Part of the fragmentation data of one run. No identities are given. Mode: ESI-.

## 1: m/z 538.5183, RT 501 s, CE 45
51.6532(267)
63.8574(252)
64.3853(255)
69.7897(269)
71.8566(310)
91.4870(999)
186.0854(306)
509.1015(354)

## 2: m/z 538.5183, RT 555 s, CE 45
73.0841(734)
89.9490(704)
104.0698(793)
127.9997(771)
208.8737(902)
359.8807(999)

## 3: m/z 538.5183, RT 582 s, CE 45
104.0708(743)
139.0692(849)
189.0748(777)
215.8025(757)
237.2227(941)
250.2896(837)
406.8407(999)
433.3016(859)

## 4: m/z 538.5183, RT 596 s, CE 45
52.5897(223)
60.5036(285)
64.1336(292)
88.1330(277)
91.4826(999)
91.4888(519)
110.0823(317)
120.4426(296)
123.4276(393)

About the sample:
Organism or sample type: Homo sapiens
MS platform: Thermo LTQ XL
Preparation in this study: Tissue homogenized in 80% methanol, then dichloromethane/methanol (3:1) for lipids; dried extract. UPLC on C18 (50 x 2.1 mm, 1.7 um) with HRMS on Thermo LTQ XL, positive and negative modes.
Material: lung tissue
Run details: chromatography: Reversed phase; ACQUITY UPLC BEH C18 (50 x 2.1mm,1.7um)
Project: Tissue Lipidomic Profiling for Detection of Non-Small Cell Lung Cancer
